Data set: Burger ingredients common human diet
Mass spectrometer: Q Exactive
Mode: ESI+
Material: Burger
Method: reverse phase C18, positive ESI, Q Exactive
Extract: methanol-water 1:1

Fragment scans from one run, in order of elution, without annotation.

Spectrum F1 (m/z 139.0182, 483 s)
top, 50-100%: [56.9654]
mid, 4-15%: [97.9915]
low, 0-4%: [116.0020,113.9640,111.0917,98.0967,97.0651]

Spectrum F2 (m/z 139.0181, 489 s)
top, 50-100%: [56.9654]
mid, 4-15%: [97.9915]
low, 0-4%: [116.0021,113.9643,111.0919,98.0966,97.0648,74.9757]

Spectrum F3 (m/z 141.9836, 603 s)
top, 50-100%: [118.9676]
high, 15-50%: [100.9570]
mid, 4-15%: [141.9841,113.1077,97.0843,59.9308]

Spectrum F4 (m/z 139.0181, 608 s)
top, 50-100%: [56.9654]
mid, 4-15%: [97.9915]
low, 0-4%: [116.0022,111.0919,98.0965,97.0762,97.0650]

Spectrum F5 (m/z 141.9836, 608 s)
top, 50-100%: [118.9675]
high, 15-50%: [113.1074,100.9570]
mid, 4-15%: [141.9838,101.0598,99.1000,97.0847,96.0812,76.0531,71.0690,70.0656,59.9309]
low, 0-4%: [123.0398,55.0549]

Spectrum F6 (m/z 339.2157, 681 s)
top, 50-100%: [339.2159]
mid, 4-15%: [297.2627,287.7692,197.1703,193.8700,135.0027,109.1012,100.1122,95.0854,81.0701,69.0705]

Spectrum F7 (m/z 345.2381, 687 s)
top, 50-100%: [345.2380]
mid, 4-15%: [163.0723,156.9426,95.0163,91.8874,90.9768]

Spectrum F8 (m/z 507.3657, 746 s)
top, 50-100%: [507.3659]
high, 15-50%: [195.0996,80.9481]
mid, 4-15%: [466.1664,313.2777,251.1267,87.1232]
low, 0-4%: [51.9198]

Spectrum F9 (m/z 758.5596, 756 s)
top, 50-100%: [184.0736]
high, 15-50%: [402.2676,401.2641]
mid, 4-15%: [330.2461,329.2437,125.0003,86.0967]
low, 0-4%: [722.6519,401.3175,104.1075,60.0814]

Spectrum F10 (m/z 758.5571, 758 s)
top, 50-100%: [184.0736]
mid, 4-15%: [402.2691,401.2639,124.9999,86.0966]
low, 0-4%: [671.2026,439.8997,330.2486,329.2442,299.2435,91.8878,60.0815,59.0499]

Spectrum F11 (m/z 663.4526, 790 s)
top, 50-100%: [495.2662,439.2039]
high, 15-50%: [607.3918,551.3276,383.1414,327.0793,57.0706]
mid, 4-15%: [650.3372,128.9785,91.8867,84.9956,50.9362]

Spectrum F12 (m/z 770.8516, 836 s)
top, 50-100%: [226.9518,158.9643]
high, 15-50%: [362.9265,90.9768]
mid, 4-15%: [430.9135]
low, 0-4%: [656.1964,386.3934,376.3347,294.9398,226.9291,147.1826,75.9628]

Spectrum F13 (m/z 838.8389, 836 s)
top, 50-100%: [226.9519]
high, 15-50%: [362.9253,158.9644,90.9767]
mid, 4-15%: [430.9149]
low, 0-4%: [814.2776,680.9940,313.2889,294.9402,226.9290,68.8823]

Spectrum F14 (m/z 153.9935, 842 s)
top, 50-100%: [101.0112,90.0009]
high, 15-50%: [113.0168,99.0062,89.0022]
mid, 4-15%: [142.9732,140.9756,137.9678,135.9703,119.9573,117.9596,112.9669,112.0181,110.0166,98.0074,92.0062,80.9956,71.9407]
low, 0-4%: [141.9769,136.9709,130.9775,120.9652,118.9598,102.0108,79.9969,71.9902,68.9431]

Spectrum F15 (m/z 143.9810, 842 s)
top, 50-100%: [79.0182]
high, 15-50%: [120.9651,88.0234,70.0130]
mid, 4-15%: [143.9812,102.9546,100.0335,91.0279,80.0162,61.9283,56.9654]
low, 0-4%: [130.9606,116.9721,102.0343,97.0289,89.0212,82.0225,80.0205,72.0812,71.0109,61.0078]

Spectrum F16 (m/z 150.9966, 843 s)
top, 50-100%: [87.0042]
high, 15-50%: [128.0194,113.9639,112.9669,98.0138,77.9990]
mid, 4-15%: [131.9744,110.0201,100.0245,96.0094,89.0084]
low, 0-4%: [146.0302,130.9775,127.9725,118.0350,110.0090,105.0036,99.0138,82.0141,74.9978,72.9377,68.9937,68.9431]

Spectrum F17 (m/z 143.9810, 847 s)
top, 50-100%: [79.0182]
high, 15-50%: [88.0233,70.0130]
mid, 4-15%: [91.0280,80.0161,61.0077,56.9654]
low, 0-4%: [120.9651,102.0340,100.0332,89.0213,82.0227,71.0109]

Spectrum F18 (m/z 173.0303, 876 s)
top, 50-100%: [150.0144,122.0194]
high, 15-50%: [132.0038]
mid, 4-15%: [149.9406,131.9300,113.9639,99.0035,90.9034]
low, 0-4%: [173.0304,149.9805,148.9774,145.0355,131.9745,131.9669,130.9668,125.9612,107.9510,104.0086,97.0078,90.9478,80.9927,72.9375]

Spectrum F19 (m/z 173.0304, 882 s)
top, 50-100%: [150.0144,122.0194]
high, 15-50%: [132.0037]
mid, 4-15%: [149.9407,131.9300,113.9639,99.0034,90.9034]
low, 0-4%: [173.0304,149.9803,149.9611,148.9770,145.0356,131.9743,131.9663,130.9667,107.9505,104.0087,97.0080,90.9478,89.9399,86.0967,80.9929,72.9375]

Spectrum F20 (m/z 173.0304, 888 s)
top, 50-100%: [150.0144,122.0194]
high, 15-50%: [132.0038]
mid, 4-15%: [149.9406,131.9300,113.9639,99.0034]
low, 0-4%: [173.0305,149.9806,148.9770,145.0354,131.9742,130.9667,107.9505,104.0087,100.1122,97.0075,90.9479,90.9034,89.9399,86.0967,80.9930,72.9375]

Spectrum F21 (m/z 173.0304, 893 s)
top, 50-100%: [150.0145,122.0194]
high, 15-50%: [132.0038]
mid, 4-15%: [149.9408,131.9299,113.9639,99.0034]
low, 0-4%: [173.0307,149.9804,149.9611,148.9777,145.0355,131.9743,131.9664,130.9665,125.9610,107.9506,104.0088,97.0079,90.9479,90.9034,80.9931,72.9375]

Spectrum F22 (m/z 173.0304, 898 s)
top, 50-100%: [150.0145,122.0194]
high, 15-50%: [132.0038]
mid, 4-15%: [149.9406,131.9300,113.9638,99.0035]
low, 0-4%: [173.0303,149.9811,149.9609,148.9770,131.9744,131.9664,130.9667,125.9615,107.9507,104.0089,100.1122,97.0078,90.9478,90.9033,72.9376]
